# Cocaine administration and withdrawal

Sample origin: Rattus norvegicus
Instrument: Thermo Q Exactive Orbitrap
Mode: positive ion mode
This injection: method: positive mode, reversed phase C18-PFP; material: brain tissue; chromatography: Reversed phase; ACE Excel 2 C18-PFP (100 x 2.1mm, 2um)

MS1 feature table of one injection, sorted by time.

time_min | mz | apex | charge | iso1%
4.12 | 825.9 | 2.9e4 | - | -
4.12 | 922.8 | 2.8e4 | - | -
4.12 | 797.0 | 2.6e4 | - | -
4.12 | 901.1 | 2.3e4 | - | -
4.12 | 695.7 | 2.3e4 | - | -
4.12 | 332.2 | 2.2e4 | - | -
4.12 | 873.9 | 7.0e4 | 1 | 40
4.12 | 879.1 | 6.8e4 | 1 | 70
4.12 | 894.9 | 5.9e4 | - | -
4.12 | 634.9 | 5.1e4 | - | -
4.12 | 910.2 | 4.8e4 | - | -
4.12 | 989.0 | 4.7e4 | - | -
4.12 | 943.1 | 2.8e4 | 1 | 56
4.12 | 993.9 | 2.4e4 | 1 | 78
4.12 | 636.2 | 2.4e4 | 1 | 42
4.12 | 981.8 | 2.4e4 | - | -
4.13 | 894.1 | 3.9e4 | - | -
4.14 | 445.1 | 4.0e4 | - | -
4.14 | 347.2 | 2.5e4 | - | -
4.14 | 313.1 | 2.3e4 | - | -
4.14 | 451.4 | 6.0e4 | 1 | 26
4.14 | 444.1 | 6.0e4 | - | -
4.14 | 298.1 | 4.6e4 | - | -
4.14 | 346.2 | 4.4e4 | - | -
4.14 | 212.3 | 4.4e4 | - | -
4.14 | 299.2 | 3.8e4 | - | -
4.14 | 438.3 | 3.6e4 | - | -
4.14 | 432.5 | 3.3e4 | - | -
4.14 | 667.9 | 2.5e4 | - | -
4.15 | 942.7 | 5.3e4 | 1 | 28
4.15 | 315.1 | 4.9e4 | - | -
4.15 | 810.8 | 4.3e4 | - | -
4.15 | 300.2 | 3.9e4 | - | -
4.15 | 86.6 | 3.4e4 | - | -
4.15 | 316.1 | 3.2e4 | - | -
4.17 | 224.1 | 6.2e4 | - | -
4.17 | 465.1 | 4.9e4 | - | -
4.17 | 911.8 | 3.6e4 | - | -
4.17 | 453.2 | 3.4e4 | - | -
4.17 | 679.0 | 3.3e4 | - | -
4.17 | 997.4 | 2.8e4 | - | -
4.17 | 814.1 | 2.6e4 | - | -
4.17 | 493.3 | 2.4e4 | - | -
4.17 | 460.6 | 2.4e4 | - | -
4.17 | 204.8 | 1.0e5 | - | -
4.17 | 466.1 | 6.5e4 | - | -
4.17 | 806.6 | 6.2e4 | - | -
4.17 | 458.7 | 5.7e4 | - | -
4.17 | 813.4 | 3.5e4 | - | -
4.17 | 447.3 | 3.5e4 | 1 | 39
4.17 | 885.5 | 3.4e4 | - | -
4.17 | 851.0 | 3.0e4 | - | -
4.17 | 941.5 | 2.6e4 | - | -
4.17 | 919.1 | 2.5e4 | - | -
4.17 | 454.1 | 2.4e4 | - | -
4.17 | 897.1 | 2.3e4 | - | -
4.18 | 805.9 | 6.9e4 | - | -
4.18 | 827.0 | 2.7e4 | 1 | 82
4.18 | 285.2 | 2.4e4 | - | -
4.18 | 789.5 | 2.2e4 | - | -
4.19 | 869.5 | 4.1e4 | - | -
4.19 | 886.3 | 3.7e4 | 1 | 87
4.19 | 946.7 | 2.9e4 | - | -
4.19 | 825.0 | 2.8e4 | 1 | 80
4.19 | 885.0 | 2.5e4 | - | -
4.20 | 286.2 | 6.4e4 | - | -
4.20 | 467.6 | 6.3e4 | 1 | 34
4.20 | 480.7 | 5.9e4 | 1 | 46
4.20 | 473.4 | 5.0e4 | - | -
4.20 | 294.3 | 5.0e4 | - | -
4.20 | 891.3 | 4.6e4 | - | -
4.20 | 864.1 | 2.9e4 | - | -
4.20 | 882.2 | 2.8e4 | - | -
4.20 | 877.8 | 2.6e4 | - | -
4.20 | 701.2 | 2.4e4 | - | -
4.20 | 83.0 | 2.3e4 | - | -
4.20 | 872.7 | 2.2e4 | 1 | 74
4.20 | 709.5 | 9.4e4 | 1 | 32
4.20 | 870.0 | 9.2e4 | 1 | 49
4.20 | 865.0 | 8.6e4 | 1 | 31
4.20 | 937.6 | 7.8e4 | - | -
4.20 | 95.2 | 7.3e4 | - | -
4.20 | 953.6 | 5.0e4 | 1 | 75
4.20 | 462.0 | 4.5e4 | 1 | 37
4.20 | 949.8 | 4.0e4 | - | -
4.20 | 883.1 | 3.7e4 | 1 | 35
4.20 | 974.0 | 3.2e4 | - | -
4.20 | 976.6 | 3.1e4 | - | -
4.20 | 287.2 | 2.8e4 | - | -
4.20 | 945.3 | 2.7e4 | - | -
4.20 | 971.4 | 2.5e4 | - | -
4.21 | 950.6 | 5.6e4 | 1 | 87
4.21 | 940.2 | 4.5e4 | 1 | 66
4.21 | 939.1 | 4.3e4 | - | -
4.21 | 931.8 | 4.2e4 | - | -
4.21 | 101.2 | 3.3e4 | - | -
4.21 | 303.1 | 2.7e4 | - | -
4.21 | 391.0 | 2.7e4 | - | -
4.22 | 999.4 | 8.7e4 | - | -
4.22 | 952.9 | 6.4e4 | - | -
4.22 | 330.0 | 3.4e4 | - | -
4.22 | 494.4 | 3.3e4 | - | -
4.23 | 495.4 | 6.5e4 | 1 | 27
4.23 | 731.5 | 6.4e4 | 1 | 34
4.23 | 482.5 | 5.8e4 | 1 | 24
4.23 | 476.7 | 5.6e4 | - | -
4.23 | 489.3 | 2.3e4 | - | -
4.25 | 510.1 | 9.4e4 | 1 | 28
4.25 | 502.9 | 8.0e4 | - | -
4.25 | 491.4 | 7.6e4 | 1 | 21
4.25 | 753.6 | 5.5e4 | - | -
4.25 | 503.8 | 4.6e4 | - | -
4.25 | 497.5 | 3.4e4 | - | -
4.25 | 390.1 | 2.6e4 | - | -
4.25 | 916.7 | 4.6e4 | 1 | 43
4.26 | 917.1 | 6.9e4 | - | -
4.26 | 368.3 | 3.5e4 | - | -
4.26 | 272.2 | 2.2e4 | - | -
4.27 | 524.8 | 8.3e4 | - | -
4.27 | 511.7 | 7.2e4 | 1 | 26
4.27 | 517.4 | 6.9e4 | 1 | 43
4.27 | 775.7 | 5.1e4 | - | -
4.27 | 518.9 | 3.7e4 | - | -
4.27 | 971.4 | 2.8e4 | - | -
4.27 | 178.1 | 2.4e4 | - | -
4.27 | 902.8 | 2.3e4 | - | -
4.27 | 268.9 | 2.3e4 | - | -
4.28 | 506.1 | 6.8e4 | 1 | 24
4.28 | 796.9 | 6.3e4 | - | -
4.28 | 881.0 | 5.2e4 | - | -
4.28 | 323.9 | 4.8e4 | - | -
4.28 | 966.5 | 4.0e4 | - | -
4.28 | 240.1 | 3.7e4 | - | -
4.28 | 329.3 | 3.7e4 | - | -
4.28 | 977.2 | 2.7e4 | - | -
4.28 | 307.2 | 5.7e4 | - | -
4.28 | 946.3 | 4.4e4 | - | -
4.28 | 868.7 | 3.7e4 | 1 | 85
4.28 | 873.4 | 2.5e4 | - | -
4.29 | 539.4 | 8.6e4 | 1 | 24
4.29 | 520.9 | 6.2e4 | - | -
4.29 | 533.2 | 6.1e4 | 1 | 26
4.29 | 526.4 | 5.8e4 | 1 | 52
4.29 | 955.9 | 4.0e4 | - | -
4.29 | 940.2 | 3.9e4 | - | -
4.29 | 989.2 | 2.3e4 | - | -
4.29 | 308.3 | 2.3e4 | - | -
4.30 | 797.6 | 6.8e4 | - | -
4.30 | 532.1 | 6.2e4 | - | -
4.30 | 95.2 | 6.0e4 | - | -
4.30 | 811.3 | 4.6e4 | - | -
4.30 | 994.7 | 3.4e4 | - | -
4.30 | 144.2 | 3.0e4 | - | -
4.30 | 541.0 | 4.7e4 | - | -
4.30 | 918.0 | 4.2e4 | - | -
4.31 | 546.7 | 7.9e4 | - | -
4.31 | 554.2 | 7.8e4 | - | -
4.31 | 547.5 | 5.7e4 | 1 | 53
4.31 | 819.6 | 4.3e4 | - | -
4.31 | 536.0 | 4.2e4 | 1 | 28
4.31 | 380.3 | 3.4e4 | 1 | 32
4.31 | 861.4 | 2.6e4 | - | -
4.31 | 967.5 | 2.5e4 | - | -
4.31 | 434.3 | 2.4e4 | - | -
4.32 | 923.0 | 6.6e4 | - | -
4.32 | 547.8 | 5.6e4 | - | -
4.32 | 535.5 | 3.9e4 | - | -
4.32 | 535.1 | 3.8e4 | - | -
4.32 | 997.1 | 3.5e4 | - | -
4.32 | 541.8 | 3.5e4 | 1 | 37
4.33 | 970.0 | 5.1e4 | - | -
4.33 | 942.6 | 4.0e4 | 1 | 80
4.33 | 908.2 | 3.2e4 | - | -
4.33 | 953.8 | 3.1e4 | - | -
4.33 | 975.1 | 3.0e4 | - | -
4.33 | 179.2 | 2.7e4 | - | -
4.33 | 935.8 | 7.4e4 | - | -
4.33 | 555.8 | 7.0e4 | 1 | 24
4.33 | 550.4 | 6.6e4 | - | -
4.33 | 561.3 | 6.3e4 | 1 | 58
4.33 | 175.0 | 5.3e4 | - | -
4.33 | 795.2 | 3.9e4 | - | -
4.33 | 865.6 | 3.7e4 | - | -
4.33 | 117.2 | 3.6e4 | - | -
4.33 | 562.7 | 3.2e4 | - | -
4.33 | 892.4 | 2.6e4 | - | -
4.33 | 563.7 | 2.5e4 | - | -
4.33 | 997.6 | 2.5e4 | - | -
4.33 | 842.1 | 2.3e4 | - | -
4.33 | 250.1 | 2.3e4 | - | -
4.34 | 977.5 | 7.6e4 | 1 | 73
4.34 | 568.7 | 7.1e4 | - | -
4.34 | 986.7 | 5.4e4 | - | -
4.34 | 923.3 | 4.5e4 | - | -
4.34 | 820.7 | 3.5e4 | - | -
4.34 | 909.9 | 2.9e4 | - | -
4.35 | 564.6 | 5.9e4 | - | -
4.35 | 576.1 | 4.8e4 | - | -
4.35 | 934.5 | 4.2e4 | - | -
4.35 | 907.8 | 3.2e4 | - | -
4.35 | 995.7 | 3.1e4 | - | -
4.35 | 268.3 | 2.8e4 | - | -
4.35 | 229.2 | 2.2e4 | - | -
4.36 | 570.3 | 7.5e4 | 1 | 23
4.36 | 576.4 | 6.3e4 | - | -
4.36 | 583.7 | 5.8e4 | - | -
4.36 | 832.4 | 4.2e4 | - | -
4.36 | 231.0 | 3.7e4 | - | -
4.36 | 963.3 | 3.5e4 | 1 | 51
4.36 | 452.4 | 3.4e4 | - | -
4.36 | 565.2 | 2.9e4 | - | -
4.36 | 872.0 | 2.7e4 | - | -
4.36 | 242.0 | 6.5e4 | - | -
4.36 | 869.3 | 5.5e4 | - | -
4.36 | 844.2 | 4.1e4 | - | -
4.36 | 570.7 | 4.0e4 | 1 | 43
4.36 | 941.3 | 2.5e4 | - | -
4.37 | 920.1 | 6.6e4 | - | -
4.37 | 981.8 | 4.4e4 | 1 | 83
4.37 | 590.8 | 4.4e4 | - | -
4.37 | 938.7 | 4.1e4 | - | -
4.37 | 858.8 | 3.7e4 | - | -
4.37 | 976.8 | 3.6e4 | - | -
4.37 | 997.1 | 3.2e4 | - | -
4.37 | 987.5 | 3.2e4 | 1 | 88
4.37 | 960.7 | 2.5e4 | - | -
4.37 | 866.3 | 2.4e4 | - | -
4.38 | 200.8 | 9.7e4 | - | -
4.38 | 454.3 | 7.7e4 | 1 | 39
4.38 | 585.0 | 6.2e4 | 1 | 27
4.38 | 987.9 | 6.1e4 | 1 | 46
4.38 | 856.9 | 4.7e4 | - | -
4.38 | 998.0 | 4.6e4 | - | -
4.38 | 984.1 | 4.6e4 | - | -
4.38 | 452.0 | 4.4e4 | - | -
4.38 | 579.4 | 4.1e4 | 1 | 41
4.38 | 909.1 | 3.5e4 | - | -
4.38 | 592.1 | 3.4e4 | 1 | 54
4.38 | 599.7 | 5.2e4 | - | -
4.38 | 913.4 | 4.2e4 | 1 | 89
4.38 | 998.7 | 3.7e4 | - | -
4.38 | 598.6 | 3.0e4 | - | -
4.39 | 605.6 | 6.2e4 | - | -
4.39 | 612.8 | 6.0e4 | 1 | 32
4.39 | 877.6 | 5.2e4 | - | -
4.39 | 594.1 | 4.4e4 | - | -
4.39 | 330.1 | 3.7e4 | - | -
4.39 | 906.0 | 3.7e4 | - | -
4.39 | 464.2 | 3.5e4 | - | -
4.40 | 612.0 | 3.1e4 | - | -
4.40 | 929.3 | 2.2e4 | - | -
4.41 | 474.0 | 6.3e4 | - | -
4.41 | 614.6 | 5.3e4 | - | -
4.41 | 608.7 | 3.7e4 | - | -
4.41 | 475.3 | 3.3e4 | - | -
4.41 | 620.1 | 3.1e4 | - | -
4.41 | 470.5 | 2.8e4 | - | -
4.41 | 461.1 | 2.7e4 | - | -
4.41 | 456.8 | 2.7e4 | - | -
4.42 | 640.5 | 7.3e4 | - | -
4.42 | 641.1 | 6.8e4 | - | -
4.42 | 486.3 | 6.4e4 | 1 | 42
4.42 | 485.5 | 6.0e4 | - | -
4.42 | 634.8 | 4.3e4 | 1 | 49
4.42 | 484.7 | 4.1e4 | - | -
4.42 | 977.2 | 3.6e4 | - | -
4.42 | 629.0 | 3.4e4 | 1 | 30
4.42 | 467.8 | 3.2e4 | - | -
4.42 | 472.0 | 2.5e4 | - | -
4.43 | 929.8 | 2.5e4 | - | -
4.43 | 476.3 | 2.5e4 | - | -
4.44 | 86.6 | 3.2e4 | - | -
4.44 | 291.2 | 2.7e4 | - | -
4.44 | 219.1 | 2.5e4 | - | -
4.44 | 936.2 | 2.3e4 | - | -
4.44 | 481.5 | 2.2e4 | - | -
4.44 | 655.3 | 7.2e4 | 1 | 50
4.44 | 495.9 | 7.1e4 | 1 | 39
4.44 | 290.2 | 5.6e4 | - | -
4.44 | 951.7 | 3.7e4 | 1 | 50
4.44 | 491.7 | 3.0e4 | - | -
4.44 | 478.6 | 3.0e4 | - | -
4.44 | 289.2 | 2.7e4 | - | -
4.44 | 979.5 | 2.4e4 | - | -
4.44 | 492.7 | 2.4e4 | - | -
4.44 | 493.6 | 2.3e4 | - | -
4.45 | 187.0 | 9.6e4 | - | -
4.45 | 875.9 | 2.5e4 | - | -
4.45 | 671.7 | 2.4e4 | - | -
4.45 | 283.0 | 2.4e4 | - | -
4.45 | 489.7 | 2.4e4 | - | -
4.46 | 508.2 | 7.6e4 | 1 | 44
4.46 | 669.9 | 7.3e4 | - | -
4.46 | 506.9 | 7.1e4 | - | -
4.46 | 947.0 | 3.8e4 | - | -
4.46 | 797.9 | 3.5e4 | - | -
4.46 | 884.8 | 3.1e4 | - | -
4.46 | 851.4 | 3.0e4 | - | -
4.46 | 664.1 | 2.9e4 | - | -
4.46 | 658.6 | 2.8e4 | - | -
4.46 | 927.8 | 2.7e4 | 1 | 73
4.46 | 665.3 | 2.7e4 | - | -
4.46 | 783.8 | 2.4e4 | - | -
4.46 | 932.4 | 2.4e4 | - | -
4.46 | 922.3 | 3.8e4 | - | -
4.46 | 884.2 | 3.2e4 | - | -
4.46 | 673.1 | 3.2e4 | - | -
4.46 | 686.6 | 3.1e4 | - | -
4.46 | 870.7 | 3.0e4 | - | -
4.46 | 500.9 | 2.9e4 | - | -
4.46 | 982.8 | 2.6e4 | - | -
4.46 | 509.2 | 2.5e4 | - | -
4.46 | 882.8 | 2.4e4 | - | -
4.46 | 921.1 | 2.3e4 | - | -
4.47 | 865.6 | 9.5e4 | 1 | 24
4.47 | 465.6 | 9.2e4 | 1 | 30
4.47 | 518.0 | 6.8e4 | - | -
4.47 | 871.2 | 5.9e4 | 1 | 59
4.47 | 255.3 | 5.9e4 | - | -
4.47 | 283.9 | 5.7e4 | - | -
4.47 | 992.3 | 5.2e4 | - | -
4.47 | 684.6 | 5.1e4 | - | -
4.47 | 926.5 | 5.0e4 | - | -
4.47 | 389.4 | 4.4e4 | 1 | 41
4.47 | 915.4 | 4.4e4 | 1 | 50
4.47 | 685.2 | 4.4e4 | - | -
4.47 | 470.8 | 4.2e4 | 1 | 31
4.47 | 909.8 | 3.9e4 | 1 | 71
4.47 | 513.6 | 3.7e4 | 1 | 48
4.47 | 959.3 | 3.6e4 | 1 | 53
4.47 | 505.1 | 3.4e4 | 1 | 48
4.47 | 232.2 | 3.1e4 | - | -
4.47 | 512.4 | 2.8e4 | - | -
4.47 | 818.6 | 2.7e4 | 1 | 79
4.47 | 805.3 | 2.3e4 | - | -
4.48 | 449.4 | 9.2e4 | - | -
4.48 | 528.9 | 7.2e4 | 1 | 41
4.48 | 699.3 | 7.1e4 | - | -
4.48 | 887.7 | 6.1e4 | - | -
4.48 | 450.6 | 4.7e4 | - | -
4.48 | 519.2 | 4.6e4 | - | -
4.48 | 520.2 | 4.5e4 | 1 | 43
4.48 | 448.6 | 4.4e4 | - | -
4.48 | 985.0 | 3.7e4 | - | -
4.48 | 883.2 | 3.3e4 | - | -
4.48 | 872.9 | 3.3e4 | - | -
4.48 | 803.1 | 3.2e4 | - | -
4.48 | 340.1 | 2.8e4 | - | -
4.48 | 954.4 | 2.7e4 | - | -
4.48 | 886.7 | 2.4e4 | - | -
4.48 | 451.4 | 2.3e4 | - | -
4.48 | 231.2 | 7.0e4 | - | -
4.48 | 268.0 | 4.3e4 | - | -
4.48 | 433.7 | 3.8e4 | - | -
4.48 | 524.8 | 3.7e4 | - | -
4.48 | 817.3 | 3.7e4 | - | -
4.48 | 917.6 | 3.0e4 | - | -
4.48 | 384.2 | 2.9e4 | - | -
4.48 | 903.3 | 2.6e4 | - | -
4.49 | 512.0 | 4.2e4 | - | -
4.49 | 535.9 | 3.4e4 | - | -
4.49 | 322.1 | 3.1e4 | - | -
4.49 | 254.4 | 3.0e4 | - | -
4.49 | 948.2 | 2.7e4 | - | -
4.49 | 134.2 | 2.3e4 | - | -
4.49 | 532.6 | 2.3e4 | - | -
4.50 | 526.9 | 3.6e4 | - | -
4.50 | 522.8 | 3.6e4 | 1 | 35
4.50 | 994.0 | 3.3e4 | - | -
4.50 | 531.5 | 2.9e4 | - | -
4.50 | 94.3 | 2.8e4 | - | -
4.50 | 714.6 | 2.4e4 | - | -
4.50 | 978.1 | 2.2e4 | - | -
4.50 | 926.8 | 5.4e4 | - | -
4.50 | 541.3 | 4.2e4 | - | -
4.50 | 547.0 | 3.0e4 | - | -
4.50 | 535.4 | 2.9e4 | - | -
4.50 | 544.1 | 2.3e4 | - | -
4.51 | 551.0 | 5.3e4 | 1 | 56
4.51 | 836.4 | 3.2e4 | - | -
4.51 | 538.3 | 2.8e4 | - | -
4.52 | 562.1 | 8.0e4 | 1 | 59
4.52 | 728.6 | 3.7e4 | - | -
4.52 | 964.5 | 3.6e4 | - | -
4.52 | 553.7 | 3.6e4 | - | -
4.52 | 314.1 | 3.5e4 | - | -
4.52 | 216.3 | 3.0e4 | - | -
4.52 | 332.0 | 2.7e4 | - | -
4.53 | 544.9 | 5.4e4 | - | -
4.53 | 330.9 | 4.1e4 | - | -
4.53 | 564.4 | 3.7e4 | - | -
4.53 | 573.3 | 3.4e4 | - | -
4.53 | 986.5 | 2.5e4 | - | -
4.53 | 315.1 | 2.3e4 | - | -
4.53 | 996.7 | 2.2e4 | - | -
4.53 | 572.8 | 5.7e4 | - | -
4.53 | 574.2 | 5.3e4 | - | -
4.53 | 261.2 | 3.9e4 | - | -
4.53 | 239.1 | 3.6e4 | - | -
4.53 | 549.2 | 3.2e4 | - | -
